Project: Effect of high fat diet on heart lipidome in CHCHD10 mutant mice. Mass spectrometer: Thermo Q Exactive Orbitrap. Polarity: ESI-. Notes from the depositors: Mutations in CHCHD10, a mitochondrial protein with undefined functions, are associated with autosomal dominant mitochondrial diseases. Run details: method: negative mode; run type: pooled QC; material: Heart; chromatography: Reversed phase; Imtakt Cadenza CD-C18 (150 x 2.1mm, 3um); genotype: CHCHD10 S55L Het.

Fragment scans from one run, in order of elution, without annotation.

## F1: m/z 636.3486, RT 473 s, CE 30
84.937 (5)
112.986 (100)
133.014 (9)
191.169 (8)

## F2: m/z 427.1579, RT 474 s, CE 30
82.089 (8)
88.041 (9)
94.886 (8)
99.926 (83)
115.921 (100)
116.929 (47)
137.085 (9)
185.946 (9)
427.161 (19)

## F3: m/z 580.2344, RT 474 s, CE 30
61.988 (8)
78.959 (90)
115.921 (13)
116.929 (11)
141.960 (11)
152.995 (88)
179.892 (50)
196.037 (15)
196.895 (59)
243.301 (11)
283.265 (100)
285.272 (17)
368.718 (12)
437.268 (11)
503.186 (16)
580.237 (74)

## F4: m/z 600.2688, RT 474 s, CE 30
78.959 (4)
96.960 (14)
196.037 (7)
283.264 (100)
480.310 (30)

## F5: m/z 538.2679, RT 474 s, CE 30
196.038 (9)
283.264 (100)
480.310 (18)
538.262 (5)

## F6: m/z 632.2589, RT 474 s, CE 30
51.999 (4)
67.987 (5)
84.055 (4)
87.107 (5)
196.039 (8)
283.264 (100)
284.268 (6)
332.921 (5)
480.312 (37)
482.530 (6)

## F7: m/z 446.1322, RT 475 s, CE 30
99.926 (6)
115.921 (5)
116.929 (15)
118.900 (100)
118.924 (30)
134.895 (7)
150.890 (5)
446.130 (6)

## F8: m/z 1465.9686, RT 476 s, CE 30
54.011 (59)
102.094 (87)
185.010 (79)
250.050 (70)
471.772 (88)
489.192 (95)
658.837 (91)
975.477 (100)

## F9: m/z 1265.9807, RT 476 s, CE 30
56.987 (71)
93.941 (100)
145.017 (86)
416.377 (90)
449.964 (84)
1080.471 (100)

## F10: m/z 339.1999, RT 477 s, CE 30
73.080 (2)
94.979 (2)
183.012 (4)
293.967 (2)
326.030 (2)
339.200 (100)

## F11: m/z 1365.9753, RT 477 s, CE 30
61.964 (71)
77.057 (77)
135.090 (70)
772.734 (100)
1057.566 (93)
1137.335 (97)

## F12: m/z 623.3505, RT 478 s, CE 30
61.988 (5)
78.959 (100)
96.969 (24)
119.947 (5)
250.858 (5)
304.245 (6)
326.699 (5)
353.393 (5)
357.089 (49)
474.169 (4)
512.231 (5)
623.351 (49)

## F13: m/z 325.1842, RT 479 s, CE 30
52.039 (1)
58.990 (1)
64.000 (1)
71.889 (2)
148.982 (2)
183.012 (7)
185.210 (2)
197.039 (1)
215.057 (2)
225.832 (2)
257.024 (2)
311.202 (2)
325.184 (100)

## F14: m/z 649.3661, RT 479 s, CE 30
78.959 (100)
96.969 (36)
99.029 (5)
323.020 (5)
331.268 (5)
357.089 (39)
407.235 (5)
649.366 (57)

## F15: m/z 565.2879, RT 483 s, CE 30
61.988 (29)
196.038 (8)
283.264 (100)
284.268 (7)
480.308 (24)
496.659 (5)
565.290 (8)

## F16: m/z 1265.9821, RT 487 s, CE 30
119.936 (76)
131.048 (76)
274.918 (90)
279.032 (100)
317.207 (79)
334.721 (98)
569.536 (90)
748.149 (90)
867.467 (93)

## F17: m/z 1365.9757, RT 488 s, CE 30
68.082 (75)
85.112 (71)
95.047 (71)
161.829 (74)
201.772 (78)
290.335 (75)
291.108 (84)
308.179 (78)
354.119 (80)
841.544 (96)
851.441 (92)
1039.734 (100)

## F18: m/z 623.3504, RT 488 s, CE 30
78.959 (100)
96.969 (26)
357.090 (44)
623.349 (48)

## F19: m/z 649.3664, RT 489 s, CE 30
61.988 (4)
78.959 (100)
96.970 (27)
357.089 (39)
649.368 (53)

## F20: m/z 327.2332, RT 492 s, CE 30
61.988 (37)
94.913 (32)
116.928 (73)
269.325 (34)
283.244 (50)
319.281 (43)
327.230 (100)

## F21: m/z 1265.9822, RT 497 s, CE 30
54.652 (79)
57.097 (73)
63.441 (86)
78.932 (75)
91.808 (77)
127.741 (87)
226.945 (100)
291.427 (91)
304.282 (85)

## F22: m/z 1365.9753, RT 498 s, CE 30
50.923 (59)
131.875 (83)
536.260 (100)
657.866 (90)
1105.628 (92)

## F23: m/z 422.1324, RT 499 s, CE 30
99.926 (12)
115.921 (9)
118.900 (100)
118.924 (21)
135.902 (8)
422.133 (22)

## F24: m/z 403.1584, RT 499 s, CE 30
68.986 (5)
99.926 (100)
108.968 (5)
115.921 (41)
116.928 (56)
173.835 (5)
184.015 (5)
281.250 (21)
403.157 (28)

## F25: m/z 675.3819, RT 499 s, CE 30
78.959 (100)
96.970 (25)
151.001 (5)
152.187 (5)
163.018 (5)
357.090 (43)
609.041 (6)
675.380 (50)

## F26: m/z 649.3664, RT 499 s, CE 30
78.959 (100)
96.970 (15)
163.186 (7)
357.088 (49)
382.843 (8)
649.360 (42)

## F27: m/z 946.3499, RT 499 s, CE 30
61.988 (100)
257.267 (4)
296.979 (5)
354.015 (5)
782.661 (5)

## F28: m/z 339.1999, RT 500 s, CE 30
61.988 (3)
183.012 (3)
186.939 (4)
286.084 (2)
339.200 (100)

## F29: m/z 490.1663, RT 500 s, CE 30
61.988 (19)
99.926 (100)
115.921 (37)
145.906 (17)
260.217 (19)
308.220 (19)

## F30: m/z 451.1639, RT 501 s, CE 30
61.988 (59)
70.885 (49)
89.925 (100)
90.933 (88)
106.927 (63)
117.013 (66)
118.026 (50)
193.175 (56)
311.307 (54)
347.154 (73)
393.158 (86)

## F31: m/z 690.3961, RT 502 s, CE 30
99.926 (100)
115.921 (59)
116.929 (37)
303.233 (11)
386.155 (50)
478.910 (13)
534.762 (9)
690.394 (38)

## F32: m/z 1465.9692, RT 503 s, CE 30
51.271 (66)
57.106 (65)
59.608 (74)
62.868 (58)
83.766 (77)
88.561 (74)
105.912 (71)
173.564 (84)
181.322 (83)
212.356 (81)
1091.026 (100)

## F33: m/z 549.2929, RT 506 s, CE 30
61.988 (20)
78.959 (40)
140.012 (35)
142.162 (5)
172.904 (4)
196.039 (50)
197.044 (5)
267.270 (29)
284.268 (21)
464.314 (100)
465.319 (9)
549.291 (29)

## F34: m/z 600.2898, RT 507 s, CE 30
78.959 (17)
140.012 (19)
196.038 (28)
267.270 (18)
403.266 (4)
464.314 (100)

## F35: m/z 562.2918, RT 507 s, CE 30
78.959 (24)
96.960 (17)
140.012 (24)
196.039 (40)
267.269 (15)
464.314 (100)

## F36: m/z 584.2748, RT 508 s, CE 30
78.959 (32)
96.961 (10)
111.967 (4)
140.012 (26)
144.081 (4)
196.038 (38)
267.269 (11)
340.275 (5)
464.315 (100)

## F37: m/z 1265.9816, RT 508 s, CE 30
63.916 (60)
160.139 (79)
168.219 (80)
194.814 (83)
203.884 (82)
212.831 (78)
281.340 (86)
359.028 (94)
563.652 (100)
755.822 (92)

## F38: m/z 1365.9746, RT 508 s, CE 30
66.950 (75)
99.109 (72)
143.812 (80)
174.000 (85)
216.074 (85)
218.891 (79)
251.989 (88)
253.765 (73)
335.253 (77)
498.713 (94)
520.703 (87)
524.213 (96)
1054.129 (100)

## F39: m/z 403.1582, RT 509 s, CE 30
63.002 (11)
99.926 (100)
115.921 (68)
116.929 (90)
221.753 (12)
297.711 (13)
403.156 (46)

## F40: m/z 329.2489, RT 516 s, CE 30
52.979 (11)
77.063 (14)
86.916 (13)
90.933 (18)
284.239 (14)
313.216 (15)
329.249 (100)

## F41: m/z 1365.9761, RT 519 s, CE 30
107.016 (68)
110.853 (84)
138.001 (96)
243.065 (73)
521.032 (84)
836.747 (91)
841.130 (100)

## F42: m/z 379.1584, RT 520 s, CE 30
61.988 (5)
99.926 (86)
107.918 (6)
115.921 (39)
116.929 (100)
148.098 (5)
172.840 (6)
174.956 (29)
270.026 (6)
311.168 (41)
379.158 (94)

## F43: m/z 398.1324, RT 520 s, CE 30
61.994 (6)
91.079 (5)
99.926 (67)
115.921 (25)
116.928 (23)
117.132 (6)
117.143 (5)
118.900 (100)
118.924 (62)
135.902 (37)
189.024 (6)
224.076 (6)
294.958 (6)
308.216 (8)
362.155 (35)
398.134 (87)

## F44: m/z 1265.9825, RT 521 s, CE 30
150.104 (81)
198.253 (83)
218.129 (84)
260.882 (99)
383.169 (100)
525.436 (86)

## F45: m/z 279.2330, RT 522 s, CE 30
214.932 (1)
279.233 (100)

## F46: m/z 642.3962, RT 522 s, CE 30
55.923 (4)
61.010 (4)
67.026 (4)
69.030 (4)
99.926 (100)
115.921 (10)
279.233 (39)
362.156 (90)
533.291 (5)
642.397 (78)

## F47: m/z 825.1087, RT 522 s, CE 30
50.062 (22)
58.989 (18)
77.059 (30)
94.997 (100)
149.120 (22)
173.025 (99)
329.051 (46)
343.289 (31)
416.460 (27)

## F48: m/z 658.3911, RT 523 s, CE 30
99.926 (43)
115.921 (21)
116.929 (54)
379.158 (100)

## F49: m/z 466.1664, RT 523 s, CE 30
78.959 (100)
99.926 (6)
115.921 (10)
116.929 (5)
140.012 (71)
196.038 (5)
243.117 (4)
405.277 (45)
453.154 (5)

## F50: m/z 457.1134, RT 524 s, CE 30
161.894 (5)
162.894 (76)
425.124 (100)

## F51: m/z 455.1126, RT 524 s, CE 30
159.894 (11)
160.893 (61)
423.123 (100)
